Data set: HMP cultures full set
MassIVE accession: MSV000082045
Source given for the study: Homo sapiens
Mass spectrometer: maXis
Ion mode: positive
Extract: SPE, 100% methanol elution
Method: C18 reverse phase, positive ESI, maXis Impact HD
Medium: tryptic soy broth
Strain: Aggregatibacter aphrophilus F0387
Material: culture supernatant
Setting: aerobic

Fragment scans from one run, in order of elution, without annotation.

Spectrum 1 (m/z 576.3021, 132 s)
84.0363 = 0.156
110.0647 = 0.195
120.0431 = 0.167
120.0770 = 0.263
155.0894 = 0.326
166.0608 = 0.113
213.1218 = 0.153
216.0961 = 0.141
217.1179 = 0.494
226.1157 = 0.127
229.1537 = 0.200
234.1094 = 0.094
235.1176 = 0.302
245.1266 = 0.375
249.1000 = 0.222
266.1238 = 0.390
314.1713 = 1.000
315.1755 = 0.260
331.1598 = 0.291
332.1302 = 0.093
350.1373 = 0.213
376.1921 = 0.170
419.7182 = 0.373
420.2207 = 0.278
428.2166 = 0.398
468.2526 = 0.188
573.3151 = 0.164
576.2963 = 0.726

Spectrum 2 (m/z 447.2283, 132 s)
84.0719 = 0.175
86.0875 = 0.594
104.0466 = 0.320
164.1041 = 0.186
181.0957 = 0.101
183.1467 = 0.309
194.1145 = 0.118
201.1067 = 0.210
203.0972 = 0.111
205.1314 = 0.173
207.1134 = 0.140
211.1448 = 0.303
212.1236 = 0.153
219.1323 = 0.301
229.0994 = 0.361
230.0955 = 0.101
230.1372 = 0.390
247.1093 = 0.202
261.1343 = 0.144
316.1872 = 0.907
317.1916 = 0.200
342.1842 = 0.476
343.1852 = 0.126
366.1988 = 0.784
378.2051 = 0.396
396.2148 = 0.295
432.2368 = 0.303
447.2262 = 1.000

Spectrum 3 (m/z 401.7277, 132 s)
84.0727 = 0.301
101.1014 = 0.058
129.0962 = 0.088
130.0441 = 0.105
136.0703 = 0.194
147.0717 = 0.286
181.1326 = 0.047
183.1464 = 0.055
227.1003 = 0.161
233.1265 = 0.098
244.1285 = 1.000
245.1295 = 0.103
261.1226 = 0.085
266.1664 = 0.046
281.1982 = 0.048
299.2076 = 0.216
300.2093 = 0.044
396.2607 = 0.113

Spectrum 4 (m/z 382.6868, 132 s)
84.0369 = 0.209
84.0725 = 0.170
102.0483 = 0.196
110.0652 = 0.149
115.0326 = 0.061
120.0746 = 0.063
129.0956 = 0.079
130.0790 = 0.107
147.1097 = 0.140
155.0878 = 0.095
167.0774 = 0.463
178.0449 = 0.074
185.0874 = 0.131
195.0736 = 0.315
196.0585 = 0.317
213.0850 = 0.091
217.1274 = 0.178
226.1537 = 0.079
244.1650 = 1.000
245.1687 = 0.117
259.0738 = 0.239
277.0838 = 0.065
315.1577 = 0.092
318.1650 = 0.062
341.6822 = 0.289
342.1833 = 0.114
350.6879 = 0.122
363.1764 = 0.171

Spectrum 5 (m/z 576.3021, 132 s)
110.0651 = 0.510
120.0745 = 0.377
126.0500 = 0.133
155.0883 = 0.331
213.1151 = 0.125
216.0921 = 0.183
216.1187 = 0.234
217.0812 = 0.120
217.1152 = 0.492
218.1223 = 0.105
226.1180 = 0.234
245.1277 = 0.373
246.1304 = 0.182
259.1257 = 0.118
266.1227 = 0.318
314.1706 = 1.000
315.1623 = 0.200
331.1590 = 0.580
350.1349 = 0.106
363.1717 = 0.188
376.1930 = 0.112
419.7182 = 0.137
420.2253 = 0.266
428.2156 = 0.395
468.2466 = 0.160
468.7430 = 0.129
500.2351 = 0.127
576.3012 = 0.994

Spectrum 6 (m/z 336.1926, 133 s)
84.0734 = 0.087
86.0886 = 1.000
87.0911 = 0.132
110.0660 = 0.603
118.0584 = 0.087
120.0750 = 0.802
121.0761 = 0.207
129.0986 = 0.110
130.0797 = 0.106
132.0741 = 0.089
136.0700 = 0.094
159.0864 = 0.132
169.0940 = 0.091
187.1035 = 0.166
188.0703 = 0.140
223.1077 = 0.563
226.1280 = 0.078
226.1570 = 0.138
233.1628 = 0.633
240.1248 = 0.101
244.1653 = 0.322
245.1285 = 0.095
261.1650 = 0.135
262.1610 = 0.107
266.1683 = 0.078
288.1470 = 0.109
304.6976 = 0.072
334.1440 = 0.072

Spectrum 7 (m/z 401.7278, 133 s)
84.0355 = 0.094
84.0737 = 0.326
86.0875 = 0.130
91.0491 = 0.076
115.0807 = 0.089
119.0421 = 0.058
129.0962 = 0.371
130.0453 = 0.214
136.0714 = 0.433
147.0720 = 0.323
155.1139 = 0.076
171.1085 = 0.055
175.0862 = 0.057
181.1319 = 0.086
182.1283 = 0.063
183.1465 = 0.116
197.1279 = 0.091
200.1379 = 0.140
219.1439 = 0.057
227.0995 = 0.126
233.1222 = 0.060
244.1273 = 1.000
245.1327 = 0.104
261.1244 = 0.158
281.1956 = 0.112
299.2081 = 0.276
300.2139 = 0.078
396.2574 = 0.115

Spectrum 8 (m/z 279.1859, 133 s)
84.0359 = 0.109
84.0733 = 0.318
86.0898 = 0.204
110.0669 = 0.066
116.0642 = 1.000
129.0966 = 0.460
167.1178 = 0.041
177.0959 = 0.041
183.1459 = 0.045
210.1562 = 0.066
212.1361 = 0.053
213.1529 = 0.084
230.1468 = 0.236
231.1526 = 0.106
256.1665 = 0.108
270.1855 = 0.046

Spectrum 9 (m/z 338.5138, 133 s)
84.0364 = 0.122
84.0730 = 0.498
86.0884 = 0.139
93.0376 = 0.081
104.0466 = 0.117
110.0651 = 1.000
111.0680 = 0.078
115.0802 = 0.075
120.0756 = 0.198
129.0972 = 0.285
130.0821 = 0.136
147.1085 = 0.237
155.0896 = 0.075
184.1042 = 0.078
217.1315 = 0.114
226.1251 = 0.385
226.1575 = 0.091
240.1266 = 0.236
244.1645 = 0.939
245.1305 = 0.081
245.1663 = 0.121
249.1279 = 0.074
266.1602 = 0.128
274.1521 = 0.124
298.1555 = 0.134
312.1536 = 0.221
313.1879 = 0.085
320.1636 = 0.090

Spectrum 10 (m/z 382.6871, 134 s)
84.0366 = 0.113
84.0731 = 0.085
86.0879 = 0.050
102.0475 = 0.175
110.0658 = 0.054
120.0753 = 0.060
129.0974 = 0.075
130.0818 = 0.059
147.1090 = 0.114
167.0780 = 0.397
185.0889 = 0.182
195.0740 = 0.264
196.0582 = 0.312
213.0852 = 0.089
217.1308 = 0.208
226.1535 = 0.076
231.0758 = 0.050
244.1642 = 1.000
245.1296 = 0.064
245.1679 = 0.127
259.0737 = 0.287
264.1338 = 0.059
277.0840 = 0.106
318.1646 = 0.056
341.6820 = 0.347
342.1829 = 0.110
350.6870 = 0.095
363.1789 = 0.050

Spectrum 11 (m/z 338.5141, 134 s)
83.0529 = 0.080
84.0368 = 0.073
84.0726 = 0.422
101.0981 = 0.051
110.0650 = 1.000
111.0690 = 0.052
115.0796 = 0.060
120.0755 = 0.162
129.0979 = 0.257
130.0809 = 0.138
147.1077 = 0.261
155.0876 = 0.050
184.1041 = 0.070
198.1040 = 0.063
217.1307 = 0.149
226.1261 = 0.197
231.1189 = 0.055
240.1254 = 0.169
244.1645 = 0.967
245.1261 = 0.127
245.1655 = 0.108
248.1492 = 0.050
250.1283 = 0.048
266.1622 = 0.086
274.1532 = 0.126
298.1557 = 0.112
312.1525 = 0.132
320.1683 = 0.062

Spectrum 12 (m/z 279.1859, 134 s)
79.0450 = 0.043
83.0516 = 0.048
84.0721 = 0.302
86.0884 = 0.410
87.0499 = 0.045
99.0836 = 0.051
116.0642 = 1.000
117.0694 = 0.094
129.0748 = 0.059
129.0984 = 0.339
130.0591 = 0.071
131.0829 = 0.053
136.0703 = 0.173
169.0908 = 0.073
171.0582 = 0.068
185.1619 = 0.062
197.1682 = 0.048
198.1664 = 0.057
212.1362 = 0.046
213.0766 = 0.054
227.1373 = 0.082
229.1541 = 0.079
230.1470 = 0.186
254.1118 = 0.048
256.1707 = 0.077
260.0832 = 0.045
266.1371 = 0.056
270.1755 = 0.046

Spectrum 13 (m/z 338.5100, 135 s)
84.0350 = 0.042
84.0719 = 0.314
104.0453 = 0.118
110.0639 = 0.611
111.0675 = 0.044
115.0796 = 0.075
120.0728 = 0.090
129.0954 = 0.210
130.0800 = 0.125
147.1063 = 0.224
155.0868 = 0.047
184.1028 = 0.069
189.0972 = 0.048
198.1016 = 0.061
217.1282 = 0.138
226.1245 = 0.293
226.1479 = 0.116
240.1227 = 0.182
244.1617 = 1.000
245.1259 = 0.103
245.1644 = 0.112
248.1445 = 0.053
266.1580 = 0.113
274.1493 = 0.124
298.1519 = 0.095
312.1501 = 0.131
313.1841 = 0.048
320.1608 = 0.067

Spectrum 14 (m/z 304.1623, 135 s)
84.0367 = 0.137
84.0721 = 0.120
86.0859 = 0.136
98.0534 = 0.101
112.0688 = 0.236
116.0637 = 0.081
117.0519 = 0.134
130.0555 = 0.336
132.0722 = 0.155
136.0673 = 0.237
137.0640 = 0.098
142.0608 = 0.184
144.0747 = 0.232
146.0524 = 0.224
147.0716 = 0.137
159.0862 = 1.000
160.0888 = 0.121
170.0551 = 0.177
188.0667 = 0.425
197.1227 = 0.310
198.1306 = 0.094
205.0937 = 0.285
206.0927 = 0.107
233.1246 = 0.128
244.1256 = 0.226
261.1145 = 0.125
287.1365 = 0.413
304.1648 = 0.191

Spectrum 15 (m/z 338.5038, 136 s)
84.0338 = 0.051
84.0704 = 0.257
104.0428 = 0.078
110.0617 = 0.670
115.0770 = 0.079
116.0611 = 0.064
120.0716 = 0.163
129.0936 = 0.207
130.0769 = 0.123
147.1039 = 0.242
182.1030 = 0.056
184.1008 = 0.081
198.0967 = 0.057
217.1256 = 0.135
226.1193 = 0.278
226.1453 = 0.139
240.1164 = 0.158
244.1570 = 1.000
245.1332 = 0.077
245.1611 = 0.122
248.1415 = 0.047
250.1190 = 0.047
266.1517 = 0.132
274.1434 = 0.134
288.1415 = 0.043
298.1445 = 0.102
312.1439 = 0.153
320.1571 = 0.061

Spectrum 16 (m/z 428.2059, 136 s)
84.0340 = 0.180
86.0863 = 0.398
101.0619 = 0.224
104.0430 = 0.142
110.0615 = 0.522
111.0633 = 0.079
148.0781 = 0.093
155.0842 = 0.212
166.0515 = 0.198
183.1414 = 0.310
199.1014 = 0.080
208.0974 = 0.092
211.1345 = 0.160
217.1112 = 0.464
241.1016 = 0.081
252.0729 = 0.083
266.1164 = 0.131
269.0978 = 0.441
296.1523 = 0.378
309.1600 = 0.078
314.1593 = 0.184
314.8254 = 0.078
316.1771 = 0.268
363.1648 = 0.110
380.1604 = 1.000
380.6631 = 0.296
381.1615 = 0.113
397.1558 = 0.270

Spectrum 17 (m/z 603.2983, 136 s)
130.0413 = 0.060
136.0668 = 0.069
147.0674 = 0.156
169.1252 = 0.067
197.1196 = 0.096
227.0934 = 0.022
233.1215 = 0.051
244.1210 = 0.535
245.1244 = 0.052
261.1175 = 0.039
360.1839 = 0.067
407.1817 = 0.103
504.2346 = 0.089
603.2982 = 1.000

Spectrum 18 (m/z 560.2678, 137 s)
86.0845 = 0.069
140.0593 = 0.048
203.0909 = 0.196
217.1061 = 1.000
218.1091 = 0.090
231.0858 = 0.241
330.1874 = 0.051
344.1664 = 0.095

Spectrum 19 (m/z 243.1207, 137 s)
84.0324 = 0.822
84.0699 = 0.043
86.0845 = 1.000
129.0574 = 0.057
132.0892 = 0.743
197.1165 = 0.728
198.1182 = 0.044
243.1210 = 0.420

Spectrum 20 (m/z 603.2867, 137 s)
84.0331 = 0.021
84.0690 = 0.033
86.0852 = 0.022
130.0326 = 0.026
132.0889 = 0.035
136.0636 = 0.096
147.0651 = 0.139
169.1208 = 0.145
171.0669 = 0.035
197.1156 = 0.085
215.1268 = 0.029
217.1079 = 0.052
227.0911 = 0.032
233.1136 = 0.042
243.1194 = 0.041
244.1167 = 0.430
245.1192 = 0.090
261.1116 = 0.029
268.1478 = 0.022
314.1600 = 0.039
360.1743 = 0.047
360.1988 = 0.048
407.1805 = 0.106
504.2247 = 0.064
596.7629 = 0.021
600.3054 = 0.033
601.2594 = 0.030
603.2870 = 1.000

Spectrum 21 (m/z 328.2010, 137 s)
169.1188 = 0.091
197.1119 = 0.124
229.1376 = 1.000
230.1403 = 0.114
328.2011 = 0.244

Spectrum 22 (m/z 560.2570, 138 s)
86.0821 = 0.091
140.0562 = 0.062
203.0870 = 0.228
217.1013 = 1.000
218.1042 = 0.127
231.0804 = 0.293
330.1809 = 0.086
344.1569 = 0.105

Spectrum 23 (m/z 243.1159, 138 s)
84.0305 = 0.678
86.0828 = 0.675
129.0500 = 0.059
132.0889 = 0.868
133.0903 = 0.099
169.1191 = 0.043
197.1131 = 1.000
198.1159 = 0.081
225.1113 = 0.050
243.1172 = 0.403

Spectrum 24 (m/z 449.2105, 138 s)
86.0817 = 0.140
102.0415 = 0.052
106.0365 = 0.061
110.0573 = 0.156
120.0665 = 0.140
129.0889 = 0.051
136.0608 = 0.043
143.1032 = 0.055
171.0993 = 0.052
173.1113 = 0.049
187.0918 = 0.192
188.0988 = 0.056
229.0988 = 0.050
235.0931 = 0.094
279.1161 = 1.000
280.1154 = 0.164
363.1480 = 0.044
419.6898 = 0.058
420.1944 = 0.068

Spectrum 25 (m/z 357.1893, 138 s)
84.0308 = 0.393
84.0672 = 0.245
86.0815 = 0.712
102.0419 = 0.298
106.0346 = 0.140
110.0592 = 0.137
120.0670 = 0.263
129.0868 = 1.000
130.0368 = 0.293
148.0454 = 0.573
170.0559 = 0.118
181.1169 = 0.126
210.1429 = 0.185
215.1219 = 0.142
226.0986 = 0.349
227.0854 = 0.124
229.0984 = 0.368
243.1177 = 0.180
244.1460 = 0.161
247.1060 = 0.169
251.1333 = 0.167
261.1262 = 0.151
263.0932 = 0.132
265.0914 = 0.142
270.1468 = 0.161
284.1117 = 0.185
325.1645 = 0.145
339.1860 = 0.341

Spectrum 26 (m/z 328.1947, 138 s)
169.1151 = 0.090
197.1090 = 0.141
229.1333 = 1.000
230.1365 = 0.110
328.1948 = 0.230

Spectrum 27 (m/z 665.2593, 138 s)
86.0811 = 0.120
136.0596 = 0.157
201.1019 = 0.162
203.0828 = 1.000
204.0847 = 0.053
229.0960 = 0.379
230.0982 = 0.060
300.1299 = 0.296
301.1329 = 0.042
366.1339 = 0.078
435.1867 = 0.229
436.1926 = 0.044
463.1803 = 0.270
464.1849 = 0.049
662.7676 = 0.212
663.2697 = 0.081
665.2596 = 0.151

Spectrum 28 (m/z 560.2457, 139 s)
86.0802 = 0.130
203.0847 = 0.256
217.0975 = 1.000
218.1011 = 0.055
231.0746 = 0.300
330.1714 = 0.089
344.1528 = 0.100
560.2449 = 0.107

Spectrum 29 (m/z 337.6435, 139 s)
84.0272 = 0.073
130.0309 = 0.134
136.0550 = 0.063
143.0980 = 0.732
144.1012 = 0.048
147.0556 = 0.161
171.0908 = 0.190
227.0765 = 0.109
233.1020 = 0.176
244.1017 = 1.000
245.1051 = 0.119
261.0935 = 0.140
268.1357 = 0.059

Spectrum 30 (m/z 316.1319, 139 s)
84.0638 = 0.055
86.0799 = 0.042
104.0355 = 0.161
112.0686 = 0.157
115.0680 = 0.052
120.0628 = 0.044
129.0845 = 0.064
130.0305 = 0.045
141.0831 = 0.075
183.1021 = 0.151
188.0709 = 0.257
195.0516 = 0.065
200.1263 = 0.230
213.0640 = 0.131
227.0864 = 0.107
229.1281 = 0.353
255.0804 = 0.097
272.1057 = 1.000
273.1070 = 0.115
292.1298 = 0.053

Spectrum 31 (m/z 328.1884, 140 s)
86.0787 = 0.087
169.1129 = 0.081
183.1266 = 0.069
195.0888 = 0.043
197.1059 = 0.133
211.1195 = 0.105
215.1141 = 0.677
229.1287 = 1.000
230.1324 = 0.133
328.1880 = 0.406

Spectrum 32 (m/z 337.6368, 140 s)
84.0261 = 0.050
130.0278 = 0.143
136.0536 = 0.067
143.0952 = 0.732
144.0977 = 0.056
147.0536 = 0.174
171.0878 = 0.165
227.0728 = 0.118
233.0972 = 0.172
244.0969 = 1.000
245.0998 = 0.094
261.0893 = 0.159
268.1307 = 0.041

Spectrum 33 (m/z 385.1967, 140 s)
86.0777 = 0.072
127.0652 = 0.153
155.0577 = 0.116
215.1099 = 1.000
216.1123 = 0.097
272.1255 = 0.334
385.1968 = 0.111

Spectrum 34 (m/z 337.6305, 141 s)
84.0234 = 0.055
86.0766 = 0.047
110.0468 = 0.041
120.0571 = 0.076
130.0259 = 0.135
136.0506 = 0.120
143.0921 = 0.805
144.0956 = 0.069
147.0509 = 0.240
171.0841 = 0.113
227.0679 = 0.133
233.0935 = 0.190
244.0922 = 1.000
245.0948 = 0.148
261.0853 = 0.148
268.1254 = 0.042

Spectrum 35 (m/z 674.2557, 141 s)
130.0248 = 0.075
136.0514 = 0.053
143.0918 = 0.075
147.0501 = 0.193
171.0840 = 0.046
227.0669 = 0.062
233.0926 = 0.143
244.0923 = 1.000
245.0939 = 0.104
261.0850 = 0.067
268.1241 = 0.053
504.1727 = 0.654
505.1771 = 0.179
674.2542 = 0.222

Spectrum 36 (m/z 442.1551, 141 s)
84.0240 = 0.864
84.0613 = 0.154
86.0759 = 0.844
101.0487 = 0.248
102.0331 = 0.493
110.0491 = 0.960
116.0478 = 1.000
120.0586 = 0.107
129.0783 = 0.650
140.0447 = 0.241
156.0509 = 0.136
158.0559 = 0.133
168.0367 = 0.158
176.0898 = 0.152
181.0298 = 0.254
185.0628 = 0.225
199.0405 = 0.154
203.0710 = 0.855
217.0474 = 0.285
226.0852 = 0.176
231.0641 = 0.211
235.0796 = 0.172
244.0925 = 0.124
245.0404 = 0.351
253.0919 = 0.175
346.0740 = 0.110
369.1435 = 0.127
425.6840 = 0.130

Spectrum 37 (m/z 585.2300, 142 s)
86.0742 = 0.146
101.0476 = 0.041
131.0907 = 0.070
197.0912 = 0.044
199.0727 = 0.095
225.0856 = 0.043
226.0791 = 0.048
227.0654 = 0.097
229.0783 = 0.056
242.1087 = 0.133
344.1249 = 1.000
345.1276 = 0.180
486.1758 = 0.049
585.2307 = 0.332

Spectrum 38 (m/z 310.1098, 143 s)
84.0568 = 0.166
86.0735 = 0.043
104.0272 = 0.962
105.0298 = 0.078
106.0227 = 0.055
120.0521 = 0.214
129.0720 = 0.130
130.0561 = 0.107
147.0811 = 0.220
217.0907 = 0.210
226.1097 = 0.091
244.1196 = 1.000
245.0847 = 0.182
245.1069 = 0.217
286.1145 = 0.061
300.1121 = 0.048

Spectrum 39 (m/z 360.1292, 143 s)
104.0270 = 0.151
201.0659 = 0.112
229.0568 = 0.107
229.1109 = 1.000
230.1137 = 0.112
360.1292 = 0.313

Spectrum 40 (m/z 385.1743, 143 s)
86.0728 = 0.086
127.0576 = 0.155
155.0499 = 0.220
215.0973 = 1.000
216.0993 = 0.111
268.1145 = 0.088
272.1087 = 0.454
273.1124 = 0.056
339.1777 = 0.042
385.1748 = 0.197

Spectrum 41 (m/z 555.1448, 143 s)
120.0525 = 0.156
136.0457 = 0.143
147.0451 = 0.100
183.1130 = 0.065
211.1031 = 0.077
244.0831 = 0.637
245.0670 = 1.000
246.0698 = 0.100
283.0926 = 0.099
310.1555 = 0.044
311.0817 = 0.042
553.2348 = 0.491

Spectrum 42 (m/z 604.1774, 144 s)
116.0409 = 0.088
119.0183 = 0.017
136.0433 = 0.239
137.0464 = 0.015
169.0949 = 0.213
170.0992 = 0.021
197.0860 = 0.128
201.0795 = 0.019
227.0550 = 0.158
228.0589 = 0.021
229.0697 = 0.039
233.0791 = 0.119
234.0809 = 0.015
245.0626 = 0.030
261.0693 = 0.170
262.0714 = 0.016
326.1046 = 0.076
327.1072 = 0.014
344.1114 = 0.021
360.1188 = 0.096
361.1227 = 0.017
441.1453 = 0.077
442.1496 = 0.019
461.1465 = 0.033
489.1367 = 0.340
490.1388 = 0.083
604.1768 = 1.000

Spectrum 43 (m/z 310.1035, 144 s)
84.0214 = 0.056
84.0561 = 0.156
86.0705 = 0.116
104.0247 = 0.682
116.0413 = 0.073
120.0495 = 0.183
129.0721 = 0.122
130.0197 = 0.068
130.0338 = 0.103
147.0789 = 0.179
199.0708 = 0.045
212.0945 = 0.051
217.0905 = 0.138
218.0870 = 0.040
244.1144 = 1.000
245.0803 = 0.176
245.0990 = 0.142
251.0642 = 0.092
286.1044 = 0.081
308.1033 = 0.043
310.1070 = 0.056

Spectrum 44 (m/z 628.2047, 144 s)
127.0552 = 0.074
141.0684 = 0.047
155.0456 = 0.138
186.0832 = 0.095
187.0306 = 0.044
243.0825 = 0.048
284.0654 = 0.131
415.1357 = 1.000
416.1384 = 0.172
628.2083 = 0.073

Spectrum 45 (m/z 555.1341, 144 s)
120.0501 = 0.137
136.0429 = 0.147
147.0417 = 0.048
183.1105 = 0.045
211.0989 = 0.041
244.0784 = 0.394
245.0623 = 1.000
246.0649 = 0.066
283.0857 = 0.106
553.2252 = 0.260

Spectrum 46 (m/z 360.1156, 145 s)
86.0698 = 0.042
104.0228 = 0.161
200.0926 = 0.052
201.0583 = 0.132
229.0477 = 0.129
229.1018 = 1.000
230.1060 = 0.098
360.1158 = 0.354

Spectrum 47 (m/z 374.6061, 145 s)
84.0176 = 0.108
84.0540 = 0.091
102.0255 = 0.088
104.0228 = 0.106
120.0484 = 0.081
122.0273 = 0.045
129.0682 = 0.070
130.0515 = 0.095
140.0345 = 0.042
147.0755 = 0.158
167.0408 = 0.670
168.0430 = 0.059
185.0479 = 0.330
215.0352 = 0.107
217.0833 = 0.178
226.1026 = 0.083
233.0420 = 0.363
244.1101 = 1.000
245.0911 = 0.099
245.1068 = 0.089

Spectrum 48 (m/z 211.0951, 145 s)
86.0697 = 0.124
98.0310 = 0.053
114.0592 = 0.026
138.0913 = 0.028
153.0290 = 0.006
154.0342 = 0.077
155.0405 = 0.012
155.1149 = 0.034
183.1061 = 0.061
184.1099 = 0.017
194.0712 = 0.008
211.0948 = 1.000

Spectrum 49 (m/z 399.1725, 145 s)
86.0702 = 0.050
143.0825 = 0.070
171.0710 = 0.045
183.1046 = 0.069
229.1014 = 1.000
230.1034 = 0.109
266.0529 = 0.161
351.1238 = 0.198

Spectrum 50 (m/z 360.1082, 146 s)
86.0676 = 0.222
104.0207 = 0.160
116.0335 = 0.057
120.0461 = 0.042
141.0637 = 0.056
155.0772 = 0.061
200.0885 = 0.174
201.0547 = 0.089
217.0812 = 0.107
228.0809 = 0.084
229.0446 = 0.107
229.0977 = 1.000
230.0986 = 0.082
245.0694 = 0.050
360.1089 = 0.305

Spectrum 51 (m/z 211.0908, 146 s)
81.0300 = 0.014
86.0677 = 0.136
87.0713 = 0.021
97.0341 = 0.010
98.0306 = 0.050
105.0330 = 0.007
109.0438 = 0.009
110.0572 = 0.009
111.9960 = 0.009
114.0568 = 0.036
126.0069 = 0.009
126.0482 = 0.009
126.0950 = 0.006
127.0466 = 0.007
134.0476 = 0.007
138.0876 = 0.026
139.0961 = 0.008
154.0309 = 0.107
154.8915 = 0.010
155.0409 = 0.012
155.1106 = 0.067
165.0938 = 0.009
166.0826 = 0.008
167.1037 = 0.013
180.0218 = 0.008
183.1006 = 0.079
194.0668 = 0.008
211.0911 = 1.000
